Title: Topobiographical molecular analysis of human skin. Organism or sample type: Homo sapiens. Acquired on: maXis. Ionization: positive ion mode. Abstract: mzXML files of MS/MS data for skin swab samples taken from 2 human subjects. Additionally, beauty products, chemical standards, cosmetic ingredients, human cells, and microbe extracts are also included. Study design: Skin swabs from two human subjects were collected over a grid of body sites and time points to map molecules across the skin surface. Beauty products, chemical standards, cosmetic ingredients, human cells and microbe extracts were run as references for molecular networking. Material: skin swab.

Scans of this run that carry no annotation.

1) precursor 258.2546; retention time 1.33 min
strong (>30%): 101.0587 103.0751 111.1167 117.0882 125.0946 135.1150 159.1375 173.1544 177.1625 181.1595 187.1698 191.1785 201.1838 219.2045
medium (5-30%): 97.1039 104.0778 107.0844 109.0982 111.0842 115.0744 122.1071 123.1154 125.1355 129.0861 137.1353 139.1142 140.1481 143.0652 153.1272 167.1447 174.1565 198.9240 202.1901 237.2231 256.1294 256.2598

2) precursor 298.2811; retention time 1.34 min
strong (>30%): 257.2462
medium (5-30%): 239.2365 258.2496 275.2571 276.2587
weak (<5%): 95.0872 103.0757 109.1001 123.1173 150.1422 159.1407 167.1393 182.1624 187.1696 205.1790 237.2213 240.2375

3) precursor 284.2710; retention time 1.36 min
strong (>30%): 95.0857 97.0985 103.0742 107.0836 109.0998 111.0786 117.0901 118.0830 118.1025 125.0978 125.1333 131.1067 135.1172 139.1115 139.1473 140.1129 141.0582 144.1028 153.1241 163.1465 167.1407 173.1536 185.1532 191.1796 201.1852 213.1802 215.2010 233.2077 239.9432 243.2284 244.2338 247.2381 248.2452 249.2587 257.2507 265.2508

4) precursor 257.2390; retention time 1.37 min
strong (>30%): 103.0746 117.0898 123.1182 125.0958 131.1060 145.1228 159.1381 177.1633 181.1593 187.1666 201.1808
medium (5-30%): 95.0855 97.0978 101.0576 104.0778 107.0840 109.1007 111.0813 115.0725 118.0916 123.0823 135.1152 139.1088 149.1368 153.1216 157.1181 163.1480 167.1434 173.1497 178.1611 188.1709 215.2000 219.2076 237.2165 240.2451 247.2367

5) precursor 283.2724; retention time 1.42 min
strong (>30%): 95.0868 97.0998 103.0757 115.0749 117.0909 121.1051 131.1060 135.1139 137.1338 139.1074 145.1210 149.1327 153.1256 163.1449 167.1406 173.1494 177.1629 187.1696 201.1852 215.2000 243.2290 247.2421 261.2390 265.2505
medium (5-30%): 91.0588 107.0872 129.0892 157.1215 163.9774 165.1659 183.2131 189.0884 229.2125 233.2121 247.1725 261.0689

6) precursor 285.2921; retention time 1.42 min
strong (>30%): 103.0744 109.1013 135.1168 139.1087 145.1212 153.1256 157.1196 167.1425 187.1668 215.2014 243.2311
medium (5-30%): 97.1008 101.0597 106.0853 107.0849 111.1160 115.0734 116.0866 117.0905 121.0980 136.1035 149.1328 150.1360 159.1375 161.1434 163.1475 164.1531 168.1483 172.9203 177.1663 185.1558 201.1852 219.1933 227.1990 229.2099 244.2306

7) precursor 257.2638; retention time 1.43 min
strong (>30%): 95.0834 103.0757 117.0901 121.1002 131.1077 135.1151 139.1114 143.1033 145.1209 149.1270 153.1259 159.1385 160.1413 163.1492 173.1542 177.1638 187.1631 201.1911 202.1888 219.2086 237.2229
medium (5-30%): 89.0627 107.0816 111.1134 132.9008 146.1225 162.2127 163.0778 167.1447 205.1765 213.1539 216.2156 220.2127 227.1497 230.2496 255.0708

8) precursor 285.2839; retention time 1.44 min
strong (>30%): 103.0739 107.0877 109.1017 111.0799 112.1217 115.0767 117.0911 121.1016 125.0928 131.1066 135.1156 137.1324 139.1089 145.1209 149.1311 153.1262 159.1363 163.1475 164.1497 173.1538 175.0865 177.1685 181.1554 191.1760 195.1731 201.1838 205.1748 209.1909 215.1996 233.2072 234.9464 243.2344 247.2419 261.2448 265.2532 267.2641

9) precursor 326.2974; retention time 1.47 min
strong (>30%): 285.2782
medium (5-30%): 123.1150 267.2657 286.2827 287.2816 303.2891
weak (<5%): 101.0603 103.0718 109.1007 121.1013 125.1336 127.1473 135.1149 149.1328 163.1535 165.1615 166.1665 173.1504 180.1900 191.1829 201.1853 209.1920 210.1977 215.1995 233.2065 244.2337 247.2365 249.2561 268.2686 283.2620 304.2911 305.2946 319.3314

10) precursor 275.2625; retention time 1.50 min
strong (>30%): 257.2461
medium (5-30%): 101.0979 107.0849 117.0955 136.1221 145.1177 147.1244 149.1328 159.1391 167.1434 177.1551 183.1646 195.1536 201.1916 216.2068 230.0053 233.1124 237.2161 241.1982 257.1453 258.2509 259.2570
weak (<5%): 103.0727 121.1002

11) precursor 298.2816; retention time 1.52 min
strong (>30%): 257.2466
medium (5-30%): 239.2359 240.2377 258.2507 275.2576 276.2603
weak (<5%): 102.0654 103.0781 109.1009 117.0881 123.1198 131.1037 137.1306 153.1292 181.1601 187.1704 215.1936 219.2148 221.2266 237.2170 259.2583

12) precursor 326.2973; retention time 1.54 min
strong (>30%): 285.2783 303.2879
medium (5-30%): 103.0746 109.1008 267.2662 268.2682 286.2789
weak (<5%): 95.0872 97.1008 107.0857 111.0842 112.1175 117.0898 121.0986 123.1158 131.1046 137.1330 151.1456 152.1538 153.1272 159.1332 195.1740 198.1424 265.2511 304.2911 317.3017 323.9919

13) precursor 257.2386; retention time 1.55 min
strong (>30%): 95.0840 97.1033 103.0750 109.0990 117.0918 121.1023 125.0944 131.1074 145.1215 149.1327 153.1271 167.1410 187.1672 201.1853
medium (5-30%): 101.0596 104.0752 107.0835 111.0826 112.0838 115.0750 123.1201 135.1172 139.1128 159.1367 171.1367 183.0194 195.1763 196.1716 201.9301 214.9254 215.2035 216.2060 219.2085 220.2158 237.2213 239.2385

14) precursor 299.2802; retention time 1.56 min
strong (>30%): 257.2464 258.2492 275.2563
medium (5-30%): 109.1000 117.0897 239.2344 240.2396 276.2602
weak (<5%): 95.0857 97.1018 101.0573 112.1188 114.1327 118.1025 121.1018 123.1177 125.0958 125.1333 139.1153 145.1230 151.1439 157.1281 163.1530 165.1649 179.1827 217.2167 219.2099 220.2128 221.2323 223.2087 226.9551 256.7598 259.2502 282.9690 289.2697 299.2761

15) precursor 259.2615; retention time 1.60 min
strong (>30%): 257.2473
medium (5-30%): 89.0383 98.0680 101.0571 103.0748 104.0771 107.0828 111.0775 115.0755 117.0899 125.0944 131.1059 145.1209 149.1343 153.1268 159.1375 159.1607 187.1688 223.1225 237.2283
weak (<5%): 89.0570 97.0645 97.0998 99.0787 109.0989 111.1178 125.1288 132.1021 151.1402 163.1484 167.1403 174.1560 191.1609 201.1811 215.2023 220.2009

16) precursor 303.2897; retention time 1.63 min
strong (>30%): 285.2777
medium (5-30%): 111.0820 113.0583 125.0946 131.1054 145.1249 157.1256 169.0623 171.1393 187.1682 201.1833 209.1843 225.0809 229.2067 232.9971 245.2197 247.2444 256.2153 259.2411 261.1943 266.2504 286.2791 303.2888

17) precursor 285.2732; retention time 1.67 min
strong (>30%): 103.0745 117.0910 121.0995 129.0857 139.1122 145.1228 159.1383 163.1488 191.1635 205.1809 247.2360
medium (5-30%): 95.0837 97.0666 101.0617 113.0584 118.0917 123.1164 135.1137 138.1337 143.1058 143.1510 149.0892 153.1283 157.0983 167.1434 173.1532 174.1556 181.1603 187.1693 191.1850 201.1832 219.1973 225.1428 243.2406 265.2490 265.2749

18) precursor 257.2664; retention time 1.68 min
strong (>30%): 103.0736 115.0741 117.0904 123.1161 125.0944 135.1175 139.1108 145.1227 149.1300 153.1258 163.1421 187.1689 191.1610 201.1848 219.2090 233.2085
medium (5-30%): 89.0590 97.0989 101.0556 107.0835 109.1001 115.1119 121.1018 131.1030 138.1360 141.1267 154.1221 155.1828 159.1313 175.1577 181.1575 191.1060 205.1211 209.1844 215.1963 238.2585

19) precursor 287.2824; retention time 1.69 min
strong (>30%): 285.2776
medium (5-30%): 91.0513 93.0685 95.0865 97.0979 103.0730 109.0608 109.0983 112.1196 121.0986 123.1138 126.0982 129.0918 135.1198 139.1153 145.1195 148.1294 150.1398 152.1416 154.1320 157.0982 159.1366 160.1377 163.1435 164.1328 187.1660 195.1093 215.2045 216.0140 220.1951 248.2459 249.2580 261.9114 268.2559 269.2206 287.2838

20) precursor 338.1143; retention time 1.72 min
strong (>30%): 141.1573 205.1010 239.2538 257.2418 258.2545 265.2456 275.2563 285.0563 299.8555 303.1974 331.2088 336.3392

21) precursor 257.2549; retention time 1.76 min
strong (>30%): 95.0862 103.0747 109.1003 111.1177 117.0912 123.1156 131.1029 135.1176 149.1330 153.1261 159.1376 163.1467 173.1469 205.1809
medium (5-30%): 89.0590 96.0901 97.1010 111.0799 112.0859 121.1008 127.1115 129.1256 137.1295 145.1211 150.1349 152.0656 177.1574 187.1672 188.1701 191.1582 192.1813 199.1645 216.2011 219.2124 220.2128 240.2282

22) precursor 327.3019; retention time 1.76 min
strong (>30%): 285.2783 303.2866
medium (5-30%): 95.0865 109.1003 265.2554 267.2665 268.2693 286.2790 304.2929
weak (<5%): 96.0896 97.1021 98.1035 103.0731 111.1172 112.0829 117.0870 123.0801 125.0967 125.1287 129.0895 137.1299 143.1414 155.0516 167.1419 171.1341 172.9936 179.1827 183.1728 190.1919 193.1978 196.1799 234.2096 249.2554 250.2592 287.2832 305.2884

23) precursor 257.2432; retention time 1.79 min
strong (>30%): 257.2461
medium (5-30%): 97.0640 103.0750 115.0759 117.0891 121.1010 131.1067 135.1167 149.1320 167.1413 201.1845 219.2100 237.2222
weak (<5%): 97.1024 98.0681 107.0818 109.0981 111.0792 111.1164 123.1169 125.0970 125.1279 136.1221 139.1100 150.1363 153.1289 153.1651 158.9752 159.1376 163.1471 173.1494 181.1564 187.1711 230.1441 239.2384 255.2339

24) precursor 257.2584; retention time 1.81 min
strong (>30%): 95.0839 103.0734 117.0896 125.0938 131.1051 187.1678 215.1999 219.2088
medium (5-30%): 89.0589 92.9487 97.0668 97.0998 98.0641 101.0584 109.1000 111.0786 115.0784 121.1013 123.1150 124.1222 125.1310 126.0959 135.1156 137.1322 145.1217 149.1329 150.1385 153.1249 159.1370 163.1471 164.1619 167.1448 173.1509 181.1574 201.1877 237.2152

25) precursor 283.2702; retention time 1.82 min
strong (>30%): 101.0556 103.0746 107.0813 109.1003 111.1164 117.0914 125.0968 131.1080 135.1160 139.1109 153.1253 159.1383 163.1458 167.1400 173.1532 229.2136 244.2289 247.2395 248.2458 261.2413 265.2448
medium (5-30%): 95.0835 97.1018 111.0782 123.1120 143.1049 149.1175 186.1582 201.1843 205.1902 209.1925 215.1942 219.1961 233.2369 243.2283 268.2623

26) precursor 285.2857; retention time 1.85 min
strong (>30%): 95.0822 101.0616 103.0757 111.1161 113.0605 117.0905 121.1009 125.0978 131.1062 135.1155 139.1122 149.1301 153.1265 159.1347 167.1448 173.1498 191.1644 195.1749 201.1869 205.1796 215.2002 229.2146 247.2394
medium (5-30%): 89.0552 97.0656 107.0882 109.1036 115.0778 125.1364 174.1555 187.1657 243.2317 262.2396 266.2569 283.1522 283.2714

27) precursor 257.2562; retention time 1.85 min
strong (>30%): 97.0665 97.1013 101.0571 103.0757 117.0890 121.1010 125.0930 135.1162 139.1105 141.1337 145.1232 146.1206 149.1305 163.1445 166.9003 167.1389 173.1571 181.1554 187.1672 201.1834 217.0321
medium (5-30%): 91.0551 99.1183 102.0996 109.0991 111.1151 122.1071 131.1050 137.1330 153.1254 163.0723 177.1393 188.1704 191.1609 215.1984 219.9680

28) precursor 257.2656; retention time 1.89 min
strong (>30%): 103.0753 107.0850 109.0983 117.0896 135.1152 139.1127 149.1325 187.1665 201.1842
medium (5-30%): 93.0692 97.0645 99.1183 101.0610 102.0694 105.0700 108.0892 111.0798 115.0755 122.1049 123.1124 125.0941 131.1060 145.1147 154.1294 163.1506 173.1480 177.1608 181.1601 195.1008 211.1991 214.9603 219.2076 225.1077 231.9300 236.9437 237.2253

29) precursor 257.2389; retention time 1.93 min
strong (>30%): 103.0764 109.0993 111.0804 117.0913 123.1181 135.1167 139.1105 145.1232 153.1263 159.1351 163.1481 187.1667 201.1831 205.1750 237.2191
medium (5-30%): 89.0570 97.0630 97.1017 99.0173 101.0603 107.0824 111.1183 113.1344 118.0937 124.1189 125.1288 129.0952 143.1071 149.1297 154.1294 181.1542 213.9180 218.1024 220.2009 220.2245 221.2258

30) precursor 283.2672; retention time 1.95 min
strong (>30%): 103.0774 111.0825 111.1157 117.0920 123.1179 125.0940 125.1358 127.0420 127.1070 135.1219 139.1051 149.1353 151.1500 153.1230 159.1368 163.1488 167.0853 173.1494 179.1667 181.1587 181.1923 185.1531 191.1765 197.1893 201.1849 209.1873 215.1985 219.1914 229.2117 230.2158 233.2071 243.2298 245.2290 247.2386 248.2448 265.2508

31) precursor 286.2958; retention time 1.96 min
strong (>30%): 95.0847 101.0615 103.0754 106.0853 109.8658 111.0797 111.1156 117.0946 121.1001 125.0987 131.1032 135.1162 137.1353 139.1114 141.1597 145.1249 149.1315 163.1471 167.1410 173.1542 178.1755 181.1566 187.1631 195.1815 196.1761 215.1967 220.2039 223.2057 227.2067 229.2146 247.2270 248.2298 260.1671 268.2526 284.2966 284.3485

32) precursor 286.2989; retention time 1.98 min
strong (>30%): 101.0556 103.0757 104.0819 115.1140 117.0910 119.0854 125.0977 131.1037 135.1196 153.1262 159.1390 163.1462 167.1702 177.1460 191.1810 201.1806 216.2040 223.2049 240.0910 243.2274 244.2267 247.2460 271.0243
medium (5-30%): 97.0706 107.0438 109.0995 110.0993 115.0734 137.1330 139.1450 173.1584 177.1647 229.2128 229.9981 233.2073 265.2447

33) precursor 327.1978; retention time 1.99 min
strong (>30%): 285.2785 303.2876
medium (5-30%): 103.0754 209.1844 267.2693 286.2784 287.2880
weak (<5%): 109.1024 110.1077 111.1166 121.1051 123.1151 125.1333 137.1338 138.1397 151.1447 156.1825 159.1357 163.1469 178.1666 185.1488 215.2044 219.1902 229.2139 238.0621 247.2382 249.2583 250.2673 265.1324 266.2489 268.2742 283.2667 304.2917 304.3271 305.2911 317.2997

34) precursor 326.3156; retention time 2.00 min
strong (>30%): 285.2778 303.2873
medium (5-30%): 111.1188 267.2663 268.2691 286.2810
weak (<5%): 97.1002 109.0992 117.0913 123.1181 124.1167 125.0999 128.1492 132.1113 137.1316 147.0497 151.1553 161.1056 167.1741 173.1531 177.1684 195.1814 200.2076 201.1877 205.1779 207.2049 215.1995 233.2152 237.2192 243.2218 261.2425 283.2633 284.7744 285.3190 287.2832 304.2908

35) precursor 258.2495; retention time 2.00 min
strong (>30%): 97.0626 101.0574 103.0741 109.1044 115.0756 117.0903 125.0960 145.1232 159.1366 160.1405 177.1612 181.1604 187.1707 219.2089 237.2192 256.2644 258.2500
medium (5-30%): 89.0589 103.0560 104.0757 107.0846 111.1176 131.1065 135.1178 139.1473 141.0936 163.1440 173.1526 187.2230 191.1527 195.1009 201.1754 205.1808 215.1965 230.2164 230.2526

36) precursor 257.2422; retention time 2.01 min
strong (>30%): 257.2460
medium (5-30%): 95.0833 101.0624 103.0746 107.0849 111.0792 121.1021 125.0971 131.1052 135.1138 139.1127 159.1356 163.1483 173.1508 177.1645 187.1705 201.1852 202.1864 215.1996 219.2103
weak (<5%): 112.0859 115.0751 117.0898 118.0981 123.1169 149.1294 151.1500 153.1282 167.1391 177.1466 191.1774 195.1759 197.1194 234.2187 235.0744 237.2219

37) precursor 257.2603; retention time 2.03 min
strong (>30%): 103.0744 117.0915 121.0993 131.1086 137.1331 145.1216 163.1324 173.1545 181.1612 188.1745 219.2088
medium (5-30%): 97.0724 97.0987 101.0616 101.9831 109.1006 110.1036 116.0802 124.1279 125.0944 125.1312 139.1084 141.1220 149.1348 159.1330 163.1511 167.1394 177.1436 191.1785 199.1709 200.1823 202.1902 220.1421 240.0942 240.1897 245.0859

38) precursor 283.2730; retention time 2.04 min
strong (>30%): 103.0765 111.0793 123.1146 125.0959 135.1211 139.1122 149.1340 153.1266 177.1606 203.8815 229.2183 233.2127 243.2283 247.2464
medium (5-30%): 115.0727 119.0854 121.0986 131.1104 132.9078 135.0688 149.1111 159.0781 163.1455 187.1744 191.1642 199.1878 201.1767 209.1902 210.2007 216.2011 219.2138 243.0422 247.2195 265.1389 265.2717 266.2646

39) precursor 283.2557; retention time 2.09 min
strong (>30%): 103.0722 109.1086 110.0702 111.0820 115.0756 121.0964 125.0952 133.0843 135.1159 139.1084 145.1229 149.1318 150.1367 159.1408 165.1635 167.1407 173.1505 177.1599 181.1563 185.0125 191.1802 195.1774 199.1625 202.1886 209.1959 215.1967 219.1944 230.0808 230.2165 241.0717 243.2321 247.2367 248.2443 265.2428 266.2556 281.1344

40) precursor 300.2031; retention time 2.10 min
strong (>30%): 239.2352 257.2467
medium (5-30%): 103.0743 137.0596 139.1483 221.2196 240.2402 241.2434 258.2497 275.2584 276.2571 285.2808
weak (<5%): 95.0866 113.0901 115.0713 124.1168 139.1133 150.1252 167.9216 171.1029 173.1505 187.0273 187.1660 201.1809 257.1614 259.2431 260.9149 265.1033 265.2716 275.1839 277.2670 280.1101 283.0794 289.2668 290.2730 298.2303
